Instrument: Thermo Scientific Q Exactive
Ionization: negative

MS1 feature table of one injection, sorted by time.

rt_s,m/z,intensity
141,357.279,7.4e5
141,249.027,7.3e5
141,333.279,6.3e5
141,632.476,5.6e5
141,345.243,3.2e5
141,363.209,2.1e5
141,658.491,1.8e5
141,276.138,1.7e5
141,509.257,1.3e5
141,289.217,1.1e5
141,636.506,9.9e4
142,273.098,1.9e5
142,785.496,1.2e5
142,509.292,1.2e5
142,273.186,8.3e5
142,322.184,5.7e5
142,305.124,5.3e5
142,325.311,4.1e5
142,335.295,3.6e5
142,441.267,1.5e5
142,317.212,1.3e5
142,138.056,1.3e5
142,337.668,1.2e5
142,582.553,1.1e5
142,73.250,1.1e5
142,335.152,5.0e5
142,468.120,4.7e5
142,629.457,3.9e5
142,657.487,3.8e5
142,327.038,3.0e5
142,225.113,2.5e5
142,317.248,2.3e5
142,659.502,1.8e5
142,637.282,1.8e5
142,691.329,1.6e5
142,453.230,1.3e5
142,80.965,1.3e5
143,605.456,5.9e5
143,633.488,5.2e5
143,609.487,4.4e5
143,399.220,3.5e5
143,593.550,2.7e5
143,285.596,2.6e5
143,199.097,2.6e5
143,115.076,2.6e5
143,615.535,2.5e5
143,635.502,2.4e5
143,323.295,2.3e5
143,348.159,2.1e5
143,649.613,1.6e5
143,182.045,7.9e5
143,284.115,7.6e5
143,457.153,3.0e5
143,404.150,2.8e5
143,591.535,2.8e5
143,576.229,2.3e5
143,96.960,2.3e5
143,801.491,1.7e5
143,370.169,1.5e5
143,380.255,4.9e5
143,581.550,2.4e5
143,263.014,1.6e5
144,377.236,4.4e5
144,589.519,4.2e5
144,320.169,3.0e5
144,403.288,2.3e5
144,255.635,2.2e5
144,305.625,2.2e5
144,248.080,2.1e5
144,199.170,1.9e5
144,654.301,1.9e5
144,381.058,1.7e5
144,124.991,1.7e5
144,425.235,1.5e5
144,153.981,7.8e5
144,315.232,7.6e5
144,480.278,7.2e5
144,626.269,3.3e5
144,511.272,2.9e5
144,82.954,2.6e5
144,299.259,2.4e5
144,296.267,2.3e5
144,271.145,1.9e5
144,257.227,1.9e5
144,344.243,1.8e5
144,327.959,8.3e5
144,583.472,6.4e5
144,191.180,2.9e5
144,341.269,2.7e5
144,489.324,2.7e5
144,610.491,2.5e5
144,189.165,2.2e5
144,191.107,1.7e5
144,342.176,1.3e5
144,529.283,2.8e5
144,309.170,2.8e5
144,457.331,2.5e5
144,581.457,2.1e5
144,370.154,2.1e5
144,303.607,2.0e5
144,421.272,1.4e5
145,559.472,6.6e5
145,282.154,6.4e5
145,293.248,3.0e5
145,393.240,2.1e5
145,249.185,2.1e5
145,481.281,1.9e5
145,590.522,1.8e5
145,321.280,1.5e5
145,275.045,1.5e5
145,448.137,7.0e5
145,561.488,6.5e5
145,344.288,6.2e5
145,375.220,4.4e5
145,421.299,4.3e5
145,553.518,3.6e5
145,316.633,2.6e5
145,390.161,2.0e5
145,345.281,1.9e5
145,143.071,1.9e5
145,623.304,1.0e5
145,294.619,5.6e5
145,290.119,3.2e5
145,352.224,2.3e5
145,399.089,2.0e5
145,491.340,1.2e5
145,301.129,1.2e5
146,275.201,4.0e5
146,265.217,2.0e5
146,163.040,1.8e5
146,282.100,1.3e5
146,280.383,1.1e5
146,578.245,4.4e5
146,280.138,3.5e5
146,256.363,2.4e5
146,487.342,2.4e5
146,525.487,2.3e5
146,393.267,2.1e5
146,366.210,2.1e5
146,388.215,1.7e5
146,187.097,1.5e5
146,289.616,7.4e5
146,242.220,4.4e5
146,557.456,2.6e5
146,485.326,2.4e5
146,446.326,2.0e5
146,595.272,1.8e5
146,384.311,1.6e5
146,512.268,1.5e5
146,375.256,1.3e5
147,256.103,3.9e5
147,255.630,3.5e5
147,171.102,2.1e5
147,300.637,1.7e5
147,366.969,1.6e5
147,668.280,1.5e5
147,239.107,1.3e5
147,484.171,1.2e5
147,303.127,1.1e5
147,207.139,2.3e5
147,149.024,1.6e5
147,349.167,1.5e5
147,220.146,1.5e5
147,670.296,1.3e5
147,295.133,1.3e5
147,303.108,1.2e5
147,248.080,1.2e5
147,101.024,1.1e5
147,329.240,4.7e5
147,251.201,3.4e5
147,284.424,3.0e5
147,501.215,1.9e5
147,681.259,1.4e5
147,239.201,1.4e5
147,509.456,1.2e5
147,465.304,1.2e5
147,253.615,1.1e5
147,86.024,1.1e5
147,236.105,5.5e5
147,357.149,4.2e5
147,451.150,3.9e5
147,299.075,3.7e5
147,134.894,2.2e5
147,237.185,1.7e5
147,239.165,1.4e5
147,352.158,1.3e5
147,569.278,1.2e5
147,359.180,1.2e5
147,216.994,1.1e5
147,339.199,9.8e4
148,196.994,2.0e5
148,295.120,1.7e5
148,258.153,1.4e5
148,251.012,1.3e5
148,130.059,1.3e5
148,281.611,1.0e5
148,221.154,5.5e5
148,291.124,5.3e5
148,356.172,3.7e5
148,545.314,2.5e5
